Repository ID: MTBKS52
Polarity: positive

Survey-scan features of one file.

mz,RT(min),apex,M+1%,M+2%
597.165,4.47,1.4e1,-,-
155.033,4.48,1.6e1,-,-
737.413,4.49,2.1e1,-,-
182.974,4.50,9.1e0,-,-
169.980,4.51,1.1e1,-,-
186.958,4.52,3.9e1,-,-
158.005,4.52,3.1e1,-,-
802.226,4.52,1.4e1,-,-
110.017,4.54,1.6e1,-,-
127.080,4.54,8.1e0,-,-
111.981,4.55,2.1e1,-,-
112.958,4.55,1.3e1,-,-
127.042,4.55,6.8e0,-,-
415.105,4.56,5.1e1,-,-
577.146,4.56,2.5e1,-,-
532.028,4.56,1.6e1,-,-
112.016,4.57,1.8e1,-,-
610.199,4.57,3.6e1,-,-
110.021,4.57,1.7e1,-,-
235.180,4.57,1.0e1,-,-
115.966,4.58,1.5e1,-,-
258.885,4.58,7.1e0,-,-
757.192,4.59,3.1e1,-,-
156.971,4.59,1.2e1,-,-
394.183,4.60,7.1e0,-,-
565.161,4.61,2.2e1,-,-
145.930,4.61,1.7e1,-,-
111.019,4.62,4.2e1,-,-
356.230,4.62,1.9e1,-,-
139.022,4.63,6.1e0,-,-
130.011,4.63,1.6e1,-,-
100.508,4.63,1.0e1,-,-
593.143,4.66,3.8e1,-,-
535.141,4.66,1.0e1,-,-
341.139,4.67,4.3e1,-,-
141.961,4.68,4.3e1,-,-
186.961,4.68,4.2e1,-,-
147.047,4.69,2.4e1,-,-
546.039,4.70,4.4e1,-,-
381.107,4.70,3.3e1,-,-
1393.281,4.71,3.8e1,-,-
502.031,4.71,1.5e1,-,-
503.062,4.71,1.4e1,-,-
962.147,4.72,4.3e1,-,-
547.051,4.72,2.3e1,-,-
328.091,4.72,9.1e0,-,-
562.047,4.73,2.1e1,-,-
462.127,4.73,1.1e1,-,-
110.019,4.75,1.7e1,-,-
131.964,4.76,6.1e0,-,-
156.967,4.77,1.3e1,-,-
479.122,4.78,3.6e1,-,-
158.005,4.78,2.5e1,-,-
100.508,4.78,1.0e1,-,-
469.126,4.78,6.1e0,-,-
112.014,4.79,2.2e1,-,-
145.934,4.79,1.5e1,-,-
177.056,4.80,1.7e1,-,-
236.943,4.82,7.2e0,-,-
595.170,4.83,3.3e1,-,-
130.012,4.84,1.2e1,-,-
976.248,4.85,3.6e1,-,-
854.127,4.85,2.4e1,-,-
147.043,4.85,1.1e1,-,-
1007.202,4.86,4.3e1,-,-
576.049,4.86,3.1e1,-,-
515.108,4.86,2.0e1,-,-
509.126,4.86,8.1e0,-,-
334.087,4.87,3.6e1,-,-
991.229,4.87,3.4e1,-,-
1266.322,4.88,2.8e1,-,-
1301.280,4.88,2.1e1,-,-
1300.234,4.88,1.9e1,-,-
115.966,4.88,1.4e1,-,-
785.164,4.88,7.5e0,-,-
492.121,4.89,3.9e1,-,-
525.121,4.89,2.8e1,-,-
546.044,4.90,5.0e1,-,-
793.186,4.90,1.7e1,-,-
565.145,4.90,1.4e1,-,-
799.169,4.90,8.1e0,-,-
111.981,4.91,2.0e1,-,-
656.176,4.92,3.7e1,-,-
364.227,4.92,3.3e1,-,-
186.957,4.93,3.8e1,-,-
158.001,4.93,2.1e1,-,-
361.237,4.93,2.0e1,-,-
408.217,4.93,1.3e1,-,-
169.979,4.93,1.0e1,-,-
100.507,4.93,8.1e0,-,-
596.153,4.93,7.1e0,-,-
141.962,4.94,4.4e1,-,-
112.961,4.94,9.9e0,-,-
110.017,4.95,1.5e1,-,-
717.196,4.96,4.0e1,-,-
177.055,4.96,2.5e1,-,-
532.168,4.96,7.1e0,-,-
579.165,4.97,3.6e1,-,-
567.161,4.97,2.2e1,-,-
596.175,4.97,1.1e1,-,-
182.186,4.99,3.8e1,-,-
577.154,5.01,3.1e1,-,-
139.986,5.03,7.1e0,-,-
360.227,5.04,3.9e1,-,-
102.015,5.04,1.5e1,-,-
156.961,5.04,6.4e0,-,-
641.178,5.05,3.6e1,-,-
570.314,5.05,1.1e1,-,-
139.020,5.05,8.1e0,-,-
565.158,5.05,6.8e0,-,-
595.158,5.07,2.2e1,-,-
772.199,5.07,1.3e1,-,-
114.969,5.09,9.9e0,-,-
143.042,5.09,7.2e0,-,-
510.124,5.10,3.4e1,-,-
112.013,5.10,1.8e1,-,-
442.028,5.10,7.1e0,-,-
307.100,5.11,4.8e1,-,-
331.076,5.11,3.6e1,-,-
111.519,5.11,9.1e0,-,-
653.172,5.12,5.0e1,-,-
127.039,5.12,4.7e1,-,-
348.077,5.12,3.3e1,-,-
579.150,5.12,3.1e1,-,-
117.939,5.12,7.3e0,-,-
236.941,5.13,1.1e1,-,-
112.959,5.16,1.7e1,-,-
639.181,5.18,2.2e1,-,-
143.046,5.19,8.2e0,-,-
129.954,5.19,7.1e0,-,-
578.133,5.20,2.0e1,-,-
171.996,5.20,1.6e1,-,-
155.001,5.20,1.3e1,-,-
100.508,5.20,1.1e1,-,-
717.210,5.20,6.1e0,-,-
515.240,5.21,2.9e1,-,-
117.934,5.21,1.2e1,-,-
494.159,5.21,9.1e0,-,-
258.887,5.21,8.3e0,-,-
504.188,5.22,2.2e1,-,-
536.107,5.22,1.4e1,-,-
127.038,5.22,1.0e1,-,-
565.124,5.23,1.6e1,-,-
145.932,5.23,1.3e1,-,-
114.970,5.23,1.3e1,-,-
236.945,5.23,7.1e0,-,-
579.128,5.24,4.5e1,-,-
331.084,5.25,5.1e1,-,-
102.091,5.25,6.1e0,-,-
110.016,5.27,1.6e1,-,-
115.960,5.27,1.2e1,-,-
111.519,5.27,6.1e0,-,-
143.961,5.28,7.9e0,-,-
130.008,5.29,1.5e1,-,-
112.016,5.30,1.9e1,-,-
139.027,5.31,7.0e0,-,-
102.013,5.33,1.3e1,-,-
131.972,5.33,9.1e0,-,-
117.941,5.33,6.1e0,-,-
527.153,5.34,2.3e1,-,-
139.992,5.34,1.1e1,-,-
158.006,5.34,3.4e1,-,-
149.957,5.34,5.9e0,-,-
191.144,5.35,2.8e1,-,-
133.103,5.35,2.2e1,-,-
654.163,5.37,1.9e1,-,-
111.518,5.37,1.0e1,-,-
186.955,5.39,4.9e1,-,-
126.963,5.39,9.1e0,-,-
176.970,5.40,7.2e0,-,-
110.017,5.42,1.7e1,-,-
169.974,5.42,1.4e1,-,-
159.964,5.43,1.7e1,-,-
169.981,5.44,1.8e1,-,-
112.963,5.44,1.1e1,-,-
111.986,5.45,2.4e1,-,-
171.998,5.45,1.4e1,-,-
156.963,5.45,7.4e0,-,-
145.925,5.47,8.1e0,-,-
199.993,5.48,6.1e0,-,-
117.936,5.50,6.1e0,-,-
111.518,5.51,8.1e0,-,-
102.093,5.52,7.9e0,-,-
766.193,5.54,4.1e1,-,-
177.058,5.55,5.1e1,-,-
761.193,5.55,5.1e1,-,-
1496.423,5.55,2.3e1,-,-
775.184,5.56,4.3e1,57,-
158.001,5.56,2.2e1,-,-
102.022,5.56,9.1e0,-,-
114.974,5.58,1.1e1,-,-
258.893,5.58,8.1e0,-,-
111.523,5.58,6.1e0,-,-
137.993,5.58,6.1e0,-,-
154.994,5.59,1.4e1,-,-
111.987,5.60,2.0e1,-,-
143.043,5.61,7.2e0,-,-
112.960,5.62,1.6e1,-,-
112.016,5.63,2.1e1,-,-
145.930,5.63,1.3e1,-,-
659.181,5.65,2.4e1,-,-
114.969,5.65,1.5e1,-,-
182.961,5.65,1.1e1,-,-
102.094,5.65,7.9e0,-,-
158.006,5.67,3.0e1,-,-
100.507,5.67,1.8e1,-,-
130.008,5.67,1.6e1,-,-
451.148,5.71,3.8e1,-,-
111.987,5.71,2.1e1,-,-
169.977,5.71,2.0e1,-,-
659.164,5.71,1.3e1,-,-
142.964,5.71,6.1e0,-,-
171.998,5.72,1.4e1,-,-
515.249,5.72,4.7e1,-,-
115.965,5.72,1.8e1,-,-
675.069,5.73,2.0e1,-,-
649.084,5.73,8.1e0,-,-
650.073,5.74,1.7e1,-,-
112.967,5.74,1.1e1,-,-
111.515,5.74,8.1e0,-,-
143.053,5.74,6.3e0,-,-
131.970,5.74,5.6e0,-,-
111.982,5.75,2.0e1,-,-
117.942,5.75,1.1e1,-,-
114.968,5.77,1.2e1,-,-
186.956,5.78,4.2e1,-,-
112.018,5.78,2.7e1,-,-
184.992,5.78,1.1e1,-,-
411.036,5.80,2.4e1,-,-
102.015,5.81,1.5e1,-,-
115.962,5.81,1.4e1,-,-
139.992,5.81,1.2e1,-,-
149.958,5.81,9.0e0,-,-
659.162,5.81,8.1e0,-,-
181.995,5.82,1.2e1,-,-
117.971,5.83,6.3e0,-,-
102.088,5.83,5.8e0,-,-
186.956,5.83,3.6e1,-,-
159.967,5.84,1.5e1,-,-
1486.398,5.84,1.4e1,-,-
158.003,5.85,2.9e1,-,-
1494.248,5.85,6.8e0,-,-
112.014,5.86,2.0e1,-,-
149.946,5.87,7.1e0,-,-
719.198,5.87,7.1e0,-,-
761.227,5.88,1.5e1,-,-
141.961,5.89,4.9e1,-,-
130.005,5.89,1.1e1,-,-
171.993,5.89,1.7e1,-,-
578.124,5.89,1.2e1,-,-
126.961,5.89,1.0e1,-,-
829.108,5.90,2.6e1,-,-
169.975,5.91,1.7e1,-,-
139.038,5.92,3.7e1,-,-
235.984,5.92,1.0e1,-,-
594.165,5.92,6.1e0,-,-
237.958,5.93,4.3e1,-,-
1486.173,5.93,8.1e0,-,-
121.032,5.94,1.4e1,-,-
1464.271,5.95,3.8e1,-,-
250.987,5.95,8.1e0,-,-
1469.365,5.96,4.7e1,-,-
111.986,5.97,2.2e1,-,-
237.951,5.97,1.9e1,-,-
171.995,5.97,1.6e1,-,-
143.961,5.97,8.1e0,-,-
112.960,5.99,1.4e1,-,-
579.129,6.00,1.4e1,-,-
154.994,6.00,2.0e1,-,-
117.935,6.00,1.0e1,-,-
241.883,6.02,1.5e1,-,-
111.981,6.03,3.2e1,-,-
186.958,6.04,4.9e1,-,-
139.988,6.04,1.5e1,-,-
130.011,6.05,1.9e1,-,-
102.014,6.05,1.6e1,-,-
145.930,6.07,1.3e1,-,-
149.959,6.07,7.9e0,-,-
829.121,6.08,2.0e1,-,-
757.182,6.08,1.5e1,-,-
729.164,6.09,9.1e0,-,-
831.110,6.09,6.3e0,-,-
100.508,6.10,1.6e1,-,-
159.968,6.11,1.2e1,-,-
1469.430,6.11,6.3e0,-,-
112.017,6.12,2.5e1,-,-
115.968,6.13,1.9e1,-,-
154.994,6.13,1.6e1,-,-
111.983,6.14,2.3e1,-,-
145.936,6.15,1.4e1,-,-
111.521,6.16,1.1e1,-,-
143.035,6.16,6.1e0,-,-
110.019,6.16,1.9e1,-,-
139.024,6.17,8.1e0,-,-
111.986,6.18,2.1e1,-,-
775.183,6.20,9.1e0,-,-
186.960,6.21,4.3e1,-,-
112.960,6.22,1.5e1,-,-
159.969,6.22,1.6e1,-,-
114.975,6.24,1.4e1,-,-
139.030,6.26,6.1e0,-,-
111.982,6.27,2.2e1,-,-
102.015,6.27,1.3e1,-,-
102.095,6.27,9.1e0,-,-
100.509,6.28,1.6e1,-,-
316.163,6.28,6.4e0,-,-
171.993,6.29,2.5e1,-,-
154.968,6.29,5.9e0,-,-
141.001,6.31,7.1e0,-,-
169.977,6.32,1.5e1,-,-
110.017,6.33,2.3e1,-,-
159.970,6.36,1.5e1,-,-
111.986,6.37,2.6e1,-,-
114.969,6.37,1.2e1,-,-
102.016,6.38,1.2e1,-,-
143.038,6.38,1.0e1,-,-
110.021,6.39,1.9e1,-,-
184.976,6.40,9.1e0,-,-
149.949,6.40,7.1e0,-,-
154.990,6.41,1.9e1,-,-
117.962,6.42,8.0e0,-,-
141.961,6.43,4.9e1,-,-
169.980,6.43,1.8e1,-,-
115.966,6.44,2.0e1,-,-
111.514,6.44,6.6e0,-,-
236.938,6.45,1.0e1,-,-
186.958,6.46,4.4e1,-,-
269.135,6.47,8.1e0,-,-
803.235,6.47,6.1e0,-,-
166.088,6.48,8.1e0,-,-
169.971,6.49,1.9e1,-,-
112.959,6.49,1.7e1,-,-
113.016,6.50,6.1e0,-,-
102.088,6.52,6.1e0,-,-
139.984,6.53,1.6e1,-,-
823.327,6.54,1.8e1,-,-
303.883,6.55,8.1e0,-,-
111.982,6.57,2.3e1,-,-
112.963,6.57,1.2e1,-,-
143.038,6.58,9.1e0,-,-
140.999,6.59,6.1e0,-,-
100.509,6.60,1.8e1,-,-
159.964,6.62,1.7e1,-,-
110.022,6.63,1.9e1,-,-
169.978,6.63,1.8e1,-,-
258.891,6.63,9.1e0,-,-
111.985,6.64,2.5e1,-,-
112.955,6.64,1.7e1,-,-
117.938,6.64,1.1e1,-,-
184.984,6.64,1.1e1,-,-
303.889,6.64,7.1e0,-,-
126.954,6.65,7.0e0,-,-
241.883,6.66,1.6e1,-,-
145.931,6.66,1.2e1,-,-
143.955,6.66,8.1e0,-,-
149.951,6.71,7.1e0,-,-
143.960,6.72,9.7e0,-,-
112.016,6.75,3.4e1,-,-
171.994,6.75,1.4e1,-,-
111.984,6.76,2.4e1,-,-
117.959,6.77,1.1e1,-,-
131.961,6.80,7.1e0,-,-
159.966,6.82,1.7e1,-,-
145.934,6.83,1.3e1,-,-
102.017,6.84,1.3e1,-,-
158.004,6.85,3.2e1,-,-
165.984,6.85,6.1e0,-,-
141.959,6.86,4.8e1,-,-
115.965,6.86,2.4e1,-,-
199.991,6.87,6.1e0,-,-
186.960,6.87,4.9e1,-,-
241.882,6.89,1.3e1,-,-
113.017,6.89,9.1e0,-,-
143.959,6.90,1.2e1,-,-
236.951,6.90,8.1e0,-,-
208.947,6.91,8.1e0,-,-
223.990,6.91,6.1e0,-,-
141.962,6.92,4.7e1,-,-
111.520,6.92,1.4e1,-,-
145.931,6.93,1.0e1,-,-
201.002,6.93,6.1e0,-,-
110.517,6.93,6.1e0,-,-
130.006,6.94,1.5e1,-,-
176.978,6.95,9.1e0,-,-
158.003,6.97,2.8e1,-,-
115.969,6.97,1.9e1,-,-
149.952,6.97,1.1e1,-,-
112.974,6.98,6.9e0,-,-
241.881,7.00,1.2e1,-,-
137.986,7.00,9.1e0,-,-
111.985,7.01,2.4e1,-,-
100.011,7.01,6.1e0,-,-
114.968,7.03,1.1e1,-,-
111.518,7.03,1.1e1,-,-
113.016,7.04,8.1e0,-,-
100.508,7.05,1.8e1,-,-
156.967,7.07,1.4e1,-,-
102.013,7.09,1.5e1,-,-
130.012,7.09,1.4e1,-,-
112.961,7.09,1.4e1,-,-
